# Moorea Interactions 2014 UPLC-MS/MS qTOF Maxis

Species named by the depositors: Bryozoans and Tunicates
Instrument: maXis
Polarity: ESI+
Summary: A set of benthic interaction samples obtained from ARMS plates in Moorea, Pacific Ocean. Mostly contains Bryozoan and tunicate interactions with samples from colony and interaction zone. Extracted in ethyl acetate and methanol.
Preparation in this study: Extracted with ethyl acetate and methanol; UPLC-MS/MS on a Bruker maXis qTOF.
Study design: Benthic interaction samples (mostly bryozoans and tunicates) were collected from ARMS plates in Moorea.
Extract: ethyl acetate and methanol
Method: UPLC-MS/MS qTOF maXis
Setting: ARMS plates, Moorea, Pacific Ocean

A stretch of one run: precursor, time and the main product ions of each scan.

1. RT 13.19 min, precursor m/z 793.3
49.5 : 3 | 52.5 : 4 | 60.2 : 4 | 67.4 : 3 | 83.5 : 3 | 92.6 : 3 | 99.5 : 5 | 111.4 : 4 | 143.7 : 4 | 149.8 : 4 | 154.1 : 3 | 157.5 : 4 | 158.7 : 7 | 170.0 : 4 | 171.8 : 5 | 180.8 : 4 | 183.7 : 4 | 183.8 : 100 | 184.8 : 9 | 195.8 : 4 | 222.7 : 4 | 226.6 : 12 | 359.4 : 3 | 362.3 : 5 | 384.3 : 3 | 456.1 : 3 | 468.5 : 3 | 509.6 : 4 | 566.0 : 3 | 607.9 : 3 | 705.7 : 4 | 724.4 : 6 | 727.2 : 8 | 738.4 : 4 | 790.3 : 4 | 793.4 : 17

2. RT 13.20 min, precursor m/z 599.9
72.8 : 17 | 112.8 : 18 | 158.7 : 42 | 177.7 : 17 | 187.8 : 21 | 226.6 : 100 | 227.6 : 17 | 243.8 : 24 | 259.5 : 21 | 262.7 : 17 | 294.5 : 21 | 321.5 : 20 | 324.5 : 20 | 354.3 : 17 | 356.7 : 20 | 361.2 : 17 | 362.4 : 36 | 363.4 : 20 | 392.2 : 19 | 420.1 : 29 | 430.2 : 71 | 453.0 : 19 | 460.9 : 22 | 481.0 : 21 | 492.0 : 21 | 498.1 : 27 | 500.1 : 20 | 514.6 : 17 | 528.5 : 19 | 542.0 : 25 | 570.0 : 19 | 583.5 : 19 | 595.7 : 34 | 596.7 : 49 | 597.5 : 18 | 597.9 : 24

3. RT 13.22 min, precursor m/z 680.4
56.0 : 10 | 102.5 : 11 | 134.9 : 11 | 155.8 : 9 | 158.7 : 12 | 160.7 : 10 | 161.8 : 15 | 162.9 : 14 | 207.7 : 56 | 226.6 : 25 | 235.6 : 9 | 246.9 : 9 | 257.8 : 25 | 264.9 : 18 | 274.5 : 9 | 284.9 : 11 | 320.4 : 8 | 344.4 : 9 | 361.8 : 14 | 446.1 : 9 | 476.3 : 9 | 477.7 : 12 | 502.7 : 14 | 503.7 : 12 | 504.7 : 11 | 520.7 : 18 | 521.7 : 35 | 522.7 : 12 | 523.6 : 40 | 524.7 : 9 | 535.4 : 9 | 537.7 : 11 | 541.6 : 100 | 542.6 : 43 | 543.6 : 15 | 678.4 : 9

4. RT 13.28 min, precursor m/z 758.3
90.9 : 17 | 109.8 : 17 | 119.4 : 18 | 122.9 : 18 | 183.1 : 14 | 183.7 : 17 | 183.8 : 73 | 264.7 : 20 | 272.8 : 17 | 290.8 : 16 | 300.4 : 16 | 304.4 : 14 | 312.5 : 14 | 352.7 : 14 | 354.5 : 15 | 364.6 : 18 | 364.7 : 20 | 366.7 : 16 | 367.7 : 16 | 370.3 : 15 | 414.4 : 15 | 418.2 : 27 | 456.5 : 17 | 458.6 : 15 | 541.9 : 26 | 589.6 : 14 | 599.6 : 17 | 603.6 : 17 | 603.8 : 17 | 643.4 : 17 | 655.4 : 41 | 656.4 : 17 | 661.2 : 23 | 712.3 : 100 | 713.3 : 43 | 754.4 : 15

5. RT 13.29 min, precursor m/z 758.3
83.4 : 14 | 95.9 : 18 | 115.9 : 16 | 128.3 : 17 | 132.9 : 16 | 140.9 : 16 | 169.8 : 22 | 180.6 : 22 | 183.8 : 100 | 183.8 : 19 | 190.6 : 24 | 197.8 : 14 | 207.7 : 17 | 220.6 : 29 | 252.7 : 16 | 271.1 : 21 | 364.7 : 17 | 366.7 : 20 | 392.7 : 17 | 428.4 : 15 | 444.4 : 19 | 474.5 : 25 | 476.7 : 16 | 479.1 : 21 | 480.1 : 17 | 595.4 : 25 | 655.4 : 25 | 656.4 : 22 | 683.9 : 15 | 687.6 : 15 | 702.0 : 15 | 712.3 : 96 | 713.4 : 79 | 714.3 : 31 | 744.3 : 15 | 758.2 : 20

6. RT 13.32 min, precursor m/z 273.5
67.1 : 27 | 105.9 : 23 | 112.9 : 24 | 116.0 : 6 | 123.3 : 34 | 140.7 : 31 | 158.7 : 100 | 162.7 : 31 | 167.8 : 37 | 176.7 : 99 | 184.8 : 32 | 186.6 : 48 | 190.6 : 28 | 194.6 : 45 | 204.1 : 29 | 210.6 : 29 | 211.6 : 30 | 214.7 : 28 | 215.0 : 7 | 230.5 : 34 | 266.5 : 32

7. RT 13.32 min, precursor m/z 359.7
94.9 : 29 | 105.7 : 35 | 121.9 : 37 | 134.9 : 40 | 136.7 : 33 | 145.7 : 29 | 150.3 : 42 | 154.7 : 50 | 166.7 : 32 | 174.9 : 32 | 177.0 : 37 | 177.7 : 38 | 194.6 : 35 | 204.6 : 31 | 207.1 : 39 | 213.7 : 40 | 214.6 : 100 | 220.6 : 29 | 222.6 : 37 | 241.8 : 28 | 249.7 : 30 | 257.3 : 27 | 258.8 : 27 | 262.0 : 30 | 270.4 : 35 | 271.9 : 47 | 283.8 : 32 | 310.2 : 33 | 314.5 : 29 | 316.4 : 27 | 320.9 : 31 | 327.3 : 40 | 340.0 : 30 | 342.2 : 34 | 350.1 : 39 | 350.6 : 37

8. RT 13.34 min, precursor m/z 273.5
61.8 : 57 | 125.4 : 70 | 132.9 : 60 | 137.7 : 58 | 140.7 : 87 | 141.1 : 8 | 148.9 : 50 | 156.6 : 51 | 158.7 : 87 | 168.7 : 52 | 173.7 : 53 | 174.6 : 92 | 176.1 : 61 | 176.7 : 54 | 181.2 : 66 | 186.6 : 52 | 194.6 : 60 | 211.1 : 59 | 213.1 : 57 | 227.6 : 53 | 236.5 : 100 | 241.0 : 34 | 245.0 : 40 | 253.8 : 42 | 255.9 : 36 | 268.5 : 53

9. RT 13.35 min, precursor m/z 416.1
146.7 : 30 | 152.8 : 29 | 154.7 : 31 | 174.5 : 34 | 178.9 : 39 | 183.8 : 30 | 191.1 : 40 | 228.6 : 35 | 240.7 : 39 | 247.6 : 32 | 261.7 : 32 | 263.8 : 32 | 300.4 : 37 | 321.9 : 44 | 323.3 : 31 | 330.7 : 33 | 332.3 : 36 | 340.6 : 66 | 342.3 : 35 | 345.6 : 39 | 350.3 : 34 | 351.3 : 43 | 358.6 : 100 | 359.8 : 31 | 360.1 : 38 | 364.3 : 38 | 367.0 : 36 | 368.5 : 41 | 369.2 : 30 | 375.3 : 32 | 377.8 : 32 | 384.6 : 36 | 387.1 : 35 | 393.2 : 42 | 400.2 : 32 | 413.4 : 32

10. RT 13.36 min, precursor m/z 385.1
123.9 : 34 | 137.8 : 38 | 154.7 : 37 | 163.7 : 63 | 193.9 : 42 | 195.7 : 35 | 208.6 : 36 | 211.6 : 46 | 224.2 : 46 | 225.6 : 34 | 232.6 : 43 | 252.2 : 48 | 261.5 : 35 | 263.8 : 57 | 264.8 : 33 | 278.4 : 32 | 286.4 : 47 | 286.6 : 39 | 293.6 : 37 | 294.7 : 44 | 295.9 : 36 | 296.7 : 36 | 298.9 : 39 | 300.7 : 30 | 326.8 : 34 | 328.3 : 33 | 328.7 : 38 | 331.3 : 44 | 336.3 : 43 | 338.7 : 100 | 339.3 : 35 | 340.7 : 38 | 341.3 : 35 | 345.3 : 41 | 361.3 : 32 | 367.6 : 45

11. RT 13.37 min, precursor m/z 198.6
47.1 : 30 | 90.9 : 29 | 122.7 : 66 | 132.0 : 39 | 134.7 : 100 | 138.7 : 36 | 139.7 : 41 | 140.7 : 59 | 141.7 : 34 | 150.7 : 33 | 152.7 : 38 | 156.7 : 33 | 158.7 : 95 | 162.2 : 39 | 163.7 : 42 | 166.4 : 34 | 168.7 : 64 | 174.7 : 32 | 176.2 : 36 | 176.5 : 34 | 186.9 : 5

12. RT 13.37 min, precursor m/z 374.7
90.9 : 39 | 118.8 : 52 | 118.9 : 52 | 120.9 : 43 | 133.8 : 48 | 140.8 : 44 | 171.1 : 44 | 172.7 : 46 | 183.8 : 63 | 184.9 : 43 | 218.9 : 42 | 219.8 : 40 | 246.7 : 62 | 249.9 : 39 | 251.5 : 53 | 262.7 : 42 | 263.8 : 100 | 280.7 : 48 | 294.7 : 55 | 299.5 : 42 | 300.4 : 59 | 303.5 : 48 | 305.4 : 42 | 311.6 : 53 | 318.4 : 45 | 319.0 : 66 | 322.4 : 49 | 323.3 : 45 | 327.7 : 55 | 332.9 : 43 | 336.9 : 63 | 354.3 : 39 | 372.3 : 55 | 372.6 : 56 | 374.6 : 64 | 374.6 : 41
